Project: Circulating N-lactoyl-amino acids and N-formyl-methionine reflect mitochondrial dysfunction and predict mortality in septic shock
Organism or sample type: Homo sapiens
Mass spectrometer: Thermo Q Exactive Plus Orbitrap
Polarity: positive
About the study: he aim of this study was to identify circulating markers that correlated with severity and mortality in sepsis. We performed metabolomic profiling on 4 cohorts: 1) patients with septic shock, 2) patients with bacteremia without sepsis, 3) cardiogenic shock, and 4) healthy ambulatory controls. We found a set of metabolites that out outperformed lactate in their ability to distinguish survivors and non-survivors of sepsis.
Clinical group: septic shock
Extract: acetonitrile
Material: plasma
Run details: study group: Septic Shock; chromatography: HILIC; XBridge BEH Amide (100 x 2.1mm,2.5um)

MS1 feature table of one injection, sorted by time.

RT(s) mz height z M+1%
214 99.044 1.3e5 - -
214 210.112 1.0e5 - -
214 182.052 9.5e4 - -
214 103.021 8.2e4 - -
214 115.021 7.9e4 - -
214 581.308 7.5e4 - -
214 145.061 6.3e4 - -
214 589.301 5.7e4 - -
214 112.112 5.0e4 - -
215 298.114 4.1e5 1 15
215 265.113 3.3e5 - -
215 158.117 1.3e5 - -
215 187.180 1.1e5 - -
215 95.024 9.0e4 - -
215 579.292 7.7e4 - -
215 156.102 6.6e4 - -
215 597.303 6.2e4 - -
217 231.113 5.7e5 - -
217 673.077 3.4e5 1 31
217 185.067 3.0e5 - -
217 244.093 2.8e5 1 25
217 485.268 2.8e5 1 20
217 169.133 1.7e5 - -
217 192.069 1.7e5 - -
217 79.228 1.4e5 - -
217 397.044 1.4e5 - -
217 211.117 9.1e4 - -
217 133.043 8.4e4 - -
217 158.096 7.0e4 - -
217 206.045 6.9e4 - -
217 81.033 6.5e4 - -
217 150.058 6.0e4 - -
217 394.215 5.7e4 - -
218 245.149 9.6e5 1 13
218 91.054 8.1e5 - -
218 259.104 4.5e5 - -
218 197.128 2.7e5 - -
218 509.335 2.3e5 - -
218 167.091 1.6e5 - -
218 167.056 1.5e5 - -
218 147.065 1.4e5 - -
218 321.181 1.3e5 - -
218 79.006 1.1e5 - -
218 339.047 1.1e5 - -
218 718.058 9.9e4 - -
218 129.054 9.5e4 - -
218 83.049 9.2e4 - -
218 110.035 8.4e4 - -
218 127.061 7.7e4 - -
218 251.114 5.3e4 - -
218 392.050 5.0e4 - -
219 177.043 7.5e5 - -
219 393.050 7.3e5 - -
219 121.028 5.0e5 - -
219 317.174 3.2e5 1 21
219 478.197 2.4e5 1 33
219 458.347 2.0e5 - -
219 128.045 1.5e5 - -
219 369.129 1.4e5 - -
219 283.007 9.1e4 - -
219 285.005 9.1e4 - -
219 234.040 9.0e4 - -
219 665.983 5.8e4 - -
219 105.090 5.7e4 - -
219 119.126 5.2e4 - -
220 332.243 6.5e5 - -
220 226.107 5.3e5 - -
220 450.047 4.1e5 - -
220 225.123 2.8e5 - -
220 547.304 2.5e5 - -
220 301.139 2.4e5 - -
220 219.076 1.4e5 - -
220 370.122 1.4e5 - -
220 244.131 1.3e5 - -
220 653.353 1.2e5 - -
220 289.041 1.2e5 - -
220 230.046 1.0e5 - -
220 352.212 9.9e4 - -
220 254.102 9.8e4 - -
220 113.071 7.5e4 - -
220 401.341 7.1e4 - -
220 723.051 6.5e4 - -
220 141.999 6.5e4 - -
220 78.784 5.8e4 - -
220 271.226 4.7e4 - -
221 342.044 8.9e5 - -
221 499.056 8.0e5 - -
221 560.206 6.5e5 1 30
221 83.060 5.7e5 - -
221 158.154 5.6e5 - -
221 442.059 5.5e5 - -
221 707.075 4.4e5 - -
221 503.050 2.8e5 - -
221 552.059 2.7e5 - -
221 554.056 2.6e5 1 52
221 544.311 2.3e5 - -
221 150.055 2.1e5 - -
221 220.097 2.0e5 - -
221 207.113 2.0e5 - -
221 124.039 1.8e5 - -
